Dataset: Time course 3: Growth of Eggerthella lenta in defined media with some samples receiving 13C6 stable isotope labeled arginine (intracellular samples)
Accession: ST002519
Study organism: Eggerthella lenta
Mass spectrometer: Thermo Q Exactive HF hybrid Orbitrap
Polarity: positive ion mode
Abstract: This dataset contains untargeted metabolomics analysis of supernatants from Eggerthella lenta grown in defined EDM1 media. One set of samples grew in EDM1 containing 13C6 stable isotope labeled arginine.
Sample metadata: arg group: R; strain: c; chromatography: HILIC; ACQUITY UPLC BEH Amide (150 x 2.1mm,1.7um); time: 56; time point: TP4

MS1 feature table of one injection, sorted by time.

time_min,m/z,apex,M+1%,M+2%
5.72,404.8164,4.0e4,-,-
5.72,213.9725,3.9e4,-,-
5.73,214.0604,1.4e5,-,-
5.73,214.1223,1.2e5,-,-
5.73,156.1021,4.6e4,-,-
5.73,195.1858,3.8e4,-,-
5.73,154.0446,3.6e4,-,-
5.73,197.1291,3.3e4,-,-
5.74,196.1594,2.1e5,-,-
5.74,215.1089,5.4e4,-,-
5.74,214.2105,5.2e4,-,-
5.74,214.0398,5.2e4,-,-
5.74,371.3159,4.8e4,-,-
5.74,128.0821,3.8e4,-,-
5.74,106.0497,3.4e4,-,-
5.74,200.1849,3.2e4,-,-
5.74,344.2275,3.1e4,-,-
5.75,74.0979,2.8e5,-,-
5.75,142.0040,1.8e5,-,-
5.75,215.1040,1.2e5,-,-
5.75,143.0897,3.7e4,-,-
5.75,291.8847,3.3e4,-,-
5.76,139.9989,4.9e4,-,-
5.76,206.0668,3.5e4,-,-
5.76,111.0203,3.3e4,-,-
5.77,90.0915,1.3e5,-,-
5.78,214.1390,5.7e4,-,-
5.78,295.8711,3.6e4,-,-
5.80,262.2091,2.5e5,49,-
5.80,261.2177,1.8e5,-,-
5.80,87.0442,3.4e4,-,-
5.81,197.1678,8.8e4,-,-
5.81,141.9653,6.2e4,-,-
5.81,160.1332,4.1e4,-,-
5.81,650.3961,4.0e4,-,-
5.82,143.9593,1.6e5,-,-
5.82,60.0576,1.2e5,-,-
5.82,294.1735,4.7e4,-,-
5.82,490.2861,3.7e4,-,-
5.82,198.1237,3.4e4,-,-
5.83,214.0444,5.6e4,-,-
5.83,227.2196,3.1e4,-,-
5.84,214.1456,2.9e5,-,-
5.84,214.0284,1.3e5,-,-
5.84,157.0974,1.2e5,-,-
5.84,74.0938,1.1e5,-,-
5.84,446.2602,8.1e4,-,-
5.84,196.2198,6.4e4,-,-
5.84,74.1081,6.2e4,-,-
5.84,164.0919,6.0e4,-,-
5.84,78.0422,4.2e4,-,-
5.84,462.1471,4.1e4,-,-
5.84,142.0005,3.3e4,-,-
5.84,540.3310,3.2e4,-,-
5.85,198.1769,2.7e5,-,-
5.85,213.9751,4.8e4,-,-
5.87,74.0979,2.9e5,-,-
5.87,255.2016,2.4e5,33,-
5.87,256.2090,1.7e5,49,-
5.87,402.2338,1.4e5,22,-
5.87,214.2117,4.6e4,-,-
5.87,78.0423,4.4e4,-,-
5.87,276.8973,3.5e4,-,-
5.87,118.9430,3.1e4,-,-
5.87,464.7577,3.1e4,-,-
5.88,358.2075,2.6e5,21,-
5.88,364.2596,1.4e5,-,-
5.88,74.0848,6.8e4,-,-
5.90,74.0940,1.1e5,-,-
5.90,174.1492,3.6e4,-,-
5.90,118.0696,3.5e4,-,-
5.93,214.0707,2.7e5,-,-
5.94,70.0653,3.3e5,-,-
5.94,214.1121,2.0e5,-,-
5.94,114.0663,1.4e5,-,-
5.94,213.2076,1.0e5,-,-
5.94,214.9771,9.7e4,-,-
5.94,248.1934,8.7e4,-,-
5.94,249.2022,8.5e4,33,-
5.94,297.1549,7.8e4,-,-
5.94,263.2170,6.0e4,-,-
5.94,196.2220,5.6e4,-,-
5.94,239.1494,4.5e4,-,-
5.94,342.2126,4.1e4,-,-
5.94,214.1192,1.1e5,-,-
5.94,214.2048,5.5e4,-,-
5.94,151.0966,4.0e4,-,-
5.94,99.0139,3.7e4,-,-
5.94,213.9729,3.5e4,-,-
5.95,214.0639,1.1e5,-,-
5.95,214.0567,6.7e4,-,-
5.95,164.1284,5.2e4,-,-
5.96,196.1556,7.8e4,-,-
5.97,60.0576,1.3e5,-,-
5.97,196.1177,5.6e4,-,-
5.99,214.9714,1.4e5,-,-
5.99,213.2134,1.4e5,-,-
5.99,256.2089,5.3e4,-,-
6.01,300.2020,3.2e4,-,-
6.02,78.0422,4.4e4,-,-
6.02,132.0984,3.2e4,-,-
6.03,141.9652,4.3e4,-,-
6.03,213.9758,4.0e4,-,-
6.03,206.0668,3.2e4,-,-
6.04,214.0407,6.1e4,-,-
6.04,240.2067,5.6e4,-,-
6.04,200.0742,5.1e4,-,-
6.04,288.1963,3.3e4,-,-
6.06,214.0286,1.4e5,-,-
6.06,227.2196,3.8e4,-,-
6.07,214.9772,7.7e4,-,-
6.07,258.1270,7.2e4,-,-
6.07,214.0489,7.0e4,-,-
6.07,213.2076,6.9e4,-,-
6.08,140.0707,7.4e4,-,-
6.08,158.0193,5.1e4,-,-
6.08,324.1842,4.1e4,-,-
6.08,106.0497,4.1e4,-,-
6.08,606.8717,3.1e4,-,-
6.09,320.8842,4.2e4,-,-
6.09,213.9691,4.2e4,-,-
6.09,226.1924,3.8e4,-,-
6.09,214.3119,3.2e4,-,-
6.10,214.1258,5.8e4,-,-
6.11,197.1680,9.2e4,-,-
6.11,350.2437,6.1e4,-,-
6.11,78.0422,4.6e4,-,-
6.11,214.2109,4.5e4,-,-
6.11,118.0700,3.8e4,-,-
6.12,214.0602,9.5e4,-,-
6.12,169.1702,3.6e4,-,-
6.13,92.0370,3.1e5,-,-
6.13,214.0313,2.7e5,-,-
6.13,362.7595,1.2e5,-,-
6.13,265.1773,8.5e4,-,-
6.13,198.1960,7.4e4,-,-
6.13,214.0567,6.2e4,-,-
6.13,606.3698,5.1e4,-,-
6.13,208.1698,3.7e4,-,-
6.13,157.0195,3.6e4,-,-
6.13,114.1028,3.1e4,-,-
6.14,384.7725,3.2e5,-,-
6.14,196.1205,6.4e4,-,-
6.15,256.8510,1.6e5,-,-
6.15,140.0899,6.1e4,-,-
6.15,106.0499,4.2e4,-,-
6.16,214.0672,2.2e5,-,-
6.16,194.1387,4.4e4,-,-
6.16,215.1122,3.1e4,-,-
6.17,385.2742,1.4e5,-,-
6.17,197.1667,6.7e4,-,-
6.18,116.0819,2.7e5,6,-
6.18,351.2436,7.1e4,82,-
6.18,74.1083,5.6e4,-,-
6.18,193.9299,5.2e4,-,-
6.18,526.3612,4.2e4,67,-
6.18,584.8583,4.1e4,-,-
6.18,88.0887,3.9e4,-,-
6.18,144.1384,3.6e4,-,-
6.19,214.9771,9.5e4,-,-
6.19,213.2075,8.9e4,-,-
6.19,196.1895,3.4e4,-,-
6.19,145.1053,3.1e4,-,-
6.20,225.2050,3.9e4,-,-
6.20,196.9434,3.2e4,-,-
6.21,61.0529,2.2e5,-,-
6.22,158.0195,5.0e4,-,-
6.23,198.1807,1.5e5,-,-
6.23,199.1573,1.0e5,-,-
6.23,485.3586,9.4e4,-,-
6.23,178.1077,8.6e4,-,-
6.23,160.1163,3.3e4,-,-
6.25,214.1261,6.9e4,-,-
6.25,214.0479,6.6e4,-,-
6.26,196.1173,5.5e4,-,-
6.27,73.0762,4.2e5,-,-
6.27,214.0305,3.0e5,10,-
6.27,214.1449,2.9e5,13,-
6.27,214.1513,1.4e5,-,-
6.27,214.0601,1.3e5,-,-
6.27,343.2122,4.1e4,-,-
6.28,102.1278,4.0e5,-,-
6.28,60.0446,3.4e5,-,-
6.28,95.0492,1.9e5,-,-
6.28,214.1155,1.6e5,-,-
6.28,215.1035,1.1e5,-,-
6.28,215.1052,1.1e5,-,-
6.28,197.1682,9.4e4,-,-
6.28,196.1864,5.7e4,-,-
6.28,220.1703,4.8e4,-,-
6.28,209.0922,3.5e4,-,-
6.28,159.0266,3.2e4,-,-
6.28,133.0319,3.1e4,-,-
6.28,310.1687,3.1e4,-,-
6.29,128.1184,3.9e5,-,-
6.29,90.0551,3.3e5,-,-
6.29,70.0652,3.3e5,-,-
6.29,214.0353,2.6e5,12,-
6.29,214.0674,2.0e5,-,-
6.29,120.0656,1.6e5,-,-
6.29,168.9198,4.0e4,-,-
6.29,318.7928,3.7e4,-,-
6.29,227.2196,3.6e4,-,-
6.30,196.1804,1.8e5,-,-
6.30,120.1036,1.7e5,-,-
6.30,318.8867,1.0e5,-,-
6.30,223.0544,5.0e4,-,-
6.31,92.0370,2.7e5,-,-
6.31,160.0970,6.0e4,-,-
6.31,88.0886,3.2e4,-,-
6.33,158.0195,5.0e4,-,-
6.34,197.1675,6.9e4,-,-
6.34,70.0652,2.8e5,-,-
6.34,85.0761,1.8e5,-,-
6.34,195.1232,4.9e4,-,-
6.35,136.0971,1.3e5,-,-
6.36,253.1282,3.0e5,-,-
6.36,298.1863,2.0e5,-,-
6.36,275.1105,5.8e4,-,-
6.37,106.0864,1.5e5,-,-
6.37,214.0568,9.2e4,-,-
6.37,213.9740,4.7e4,-,-
6.40,104.0707,3.2e5,-,-
6.40,231.1109,9.8e4,-,-
6.40,214.2119,5.2e4,-,-
6.40,157.1700,3.5e4,-,-
6.41,73.0761,3.8e5,-,-
6.41,70.0653,3.4e5,-,-
6.41,114.0915,3.1e5,-,-
6.41,60.0446,2.8e5,-,-
6.41,198.1769,2.3e5,-,-
6.41,85.0761,1.6e5,-,-
6.41,214.1424,1.2e5,-,-
6.42,196.1657,3.8e5,-,-
6.42,214.0705,2.9e5,-,-
6.42,216.0808,8.7e4,-,-
6.43,219.0481,5.4e4,-,-
6.43,100.0780,3.5e4,-,-
6.43,209.0922,3.3e4,-,-
6.44,101.1074,3.8e5,-,-
6.44,214.1505,1.8e5,-,-
6.46,115.1230,1.8e5,-,-
6.46,196.1174,4.7e4,-,-
6.46,158.0196,4.7e4,-,-
6.46,196.1444,3.7e4,-,-
6.47,214.1089,2.8e5,-,-
6.47,127.0867,1.0e5,-,-
6.47,200.0744,4.0e4,-,-
6.47,234.9562,3.3e4,-,-
6.48,92.0369,2.6e5,-,-
6.48,214.1406,1.0e5,-,-
6.48,241.2280,4.9e4,-,-
6.48,196.1877,4.8e4,-,-
6.48,186.1962,3.8e4,-,-
6.48,149.0235,3.7e4,-,-
6.49,214.0316,2.9e5,-,-
6.49,60.0446,2.6e5,-,-
6.49,214.1122,1.9e5,-,-
6.49,197.1676,9.4e4,-,-
6.49,87.0940,7.0e4,-,-
6.49,198.1236,6.7e4,-,-
6.49,214.0534,6.4e4,-,-
6.49,180.1017,4.7e4,-,-
6.49,88.0216,3.3e4,-,-
6.49,650.3972,3.2e4,-,-
6.49,154.0445,3.1e4,-,-
6.50,101.1074,4.0e5,-,-
6.50,214.0701,3.5e5,-,-
6.50,88.0758,2.4e5,-,-
6.50,196.1835,7.9e4,-,-
6.50,196.1520,6.3e4,-,-
6.50,78.0422,4.6e4,-,-
6.50,628.3837,4.4e4,-,-
6.50,198.2364,3.1e4,-,-
6.51,117.1387,8.4e4,-,-
6.51,100.0774,3.9e4,-,-
6.51,178.0354,3.9e4,-,-
6.51,88.0887,3.5e4,-,-
6.51,392.2469,3.4e4,-,-
6.52,70.0652,3.5e5,-,-
6.52,196.1187,6.5e4,-,-
6.52,437.1793,3.2e4,-,-
6.53,101.0791,1.1e5,-,-
6.53,215.1048,9.5e4,-,-
6.53,196.1529,5.5e4,-,-
6.53,159.0266,4.0e4,-,-
6.53,228.2322,3.7e4,-,-
6.53,106.0499,3.1e4,-,-
6.54,118.0688,5.6e4,-,-
6.55,146.1177,3.6e5,-,-
6.55,76.0758,6.6e4,-,-
6.57,101.1074,3.9e5,-,-
6.57,115.1231,2.3e5,-,-
6.57,196.1615,2.0e5,-,-
6.57,105.0448,1.4e5,-,-
6.57,120.0657,1.4e5,-,-
6.57,196.1560,8.8e4,-,-
6.57,231.1029,6.3e4,-,-
6.57,216.0737,5.6e4,-,-
6.57,200.0744,5.2e4,-,-
6.57,215.0344,3.9e4,-,-
6.57,273.2537,3.8e4,-,-
6.57,194.1387,3.5e4,-,-
6.57,227.2196,3.3e4,-,-
6.58,74.1008,1.1e5,-,-
6.58,213.2077,8.2e4,-,-
6.58,64.0159,4.7e4,-,-
6.58,115.0948,3.8e4,-,-
6.58,122.0812,3.2e4,-,-
6.59,214.9771,7.9e4,-,-
6.59,93.0739,6.9e4,-,-
6.59,308.8585,4.1e4,-,-
6.59,92.0370,2.6e5,-,-
6.59,88.0886,3.5e4,-,-
6.60,70.0653,4.0e5,-,-
6.60,73.0762,3.6e5,5,-
6.60,111.0918,2.8e5,-,-
6.60,85.0761,2.2e5,-,-
6.60,60.0640,1.4e5,-,-
6.62,90.0551,3.4e5,-,-
6.62,184.9333,6.5e4,-,-
6.63,158.0347,3.7e4,-,-
6.64,214.0705,3.3e5,7,-
6.64,360.2020,1.5e5,-,-
6.64,197.1679,8.0e4,-,-
6.64,196.1529,6.2e4,-,-
6.64,159.0268,3.9e4,-,-
6.64,324.7804,3.6e4,-,-
6.65,102.1278,4.1e5,-,-
6.65,115.1231,3.0e5,-,-
6.65,214.1469,2.9e5,-,-
6.65,126.1027,1.3e5,-,-
6.65,198.1961,6.7e4,-,-
6.65,226.1921,4.7e4,-,-
6.65,186.9299,4.3e4,-,-
6.65,214.1329,4.2e4,-,-
6.65,261.1442,3.5e4,-,-
6.66,171.1129,4.7e4,-,-
6.67,111.0918,3.2e5,-,-
6.67,165.1389,3.9e4,-,-
6.67,562.3446,3.4e4,-,-
6.68,73.0761,3.8e5,-,-
6.68,105.0449,1.4e5,-,-
6.68,606.3703,3.3e4,-,-
6.69,172.9566,2.6e5,-,-
6.69,167.1292,5.7e4,-,-
6.69,133.9270,4.3e4,-,-
6.69,310.8558,4.2e4,-,-
6.70,214.1222,7.5e4,-,-
6.70,196.1872,4.1e4,-,-
6.70,143.1543,4.0e4,-,-
6.72,214.0636,1.4e5,-,-
6.72,74.1077,8.8e4,-,-
6.72,117.1023,8.4e4,-,-
6.72,174.9533,8.2e4,-,-
6.72,143.1180,6.5e4,-,-
6.72,169.1702,4.1e4,-,-
6.72,274.2743,3.4e4,-,-
6.72,217.0825,3.1e4,-,-
6.72,174.9573,3.1e4,-,-
6.73,95.0492,1.8e5,-,-
6.73,131.9299,1.4e5,-,-
6.73,125.1075,1.3e5,-,-
6.73,145.1086,7.4e4,-,-
6.73,308.8583,6.7e4,-,-
6.73,318.8867,6.3e4,-,-
6.73,277.8604,4.5e4,-,-
6.73,172.1444,3.6e4,-,-
6.73,71.0685,3.4e4,-,-
6.73,214.2071,3.1e4,-,-
6.73,155.1545,3.1e4,-,-
6.73,294.8633,3.1e4,-,-
6.74,214.1433,1.3e5,-,-
6.74,213.9742,4.0e4,-,-
6.74,236.9387,3.6e4,-,-
6.76,73.0762,3.8e5,-,-
6.76,90.0550,3.0e5,-,-
6.76,88.0758,2.8e5,-,-
6.76,113.9638,1.3e5,-,-
6.76,287.8887,1.1e5,-,-
6.76,74.0850,1.0e5,-,-
6.76,196.1203,6.1e4,-,-
6.76,328.9158,5.3e4,-,-
6.76,118.0689,4.9e4,-,-
6.76,101.0710,4.5e4,-,-
6.76,314.8505,4.2e4,-,-
6.76,193.9299,4.1e4,-,-
6.76,299.9131,3.4e4,-,-
6.76,170.1652,3.2e4,-,-
6.76,186.1243,3.2e4,-,-
6.77,149.0923,3.0e5,-,-
6.77,196.1616,1.8e5,-,-
6.77,199.9755,5.1e4,-,-
6.77,305.8996,4.2e4,-,-
6.77,304.8922,3.8e4,-,-
6.79,188.0708,2.0e5,-,-
6.79,74.1084,7.7e4,-,-
6.80,144.1133,5.1e4,-,-
6.80,214.0498,4.5e4,-,-
6.80,214.0466,3.6e4,-,-
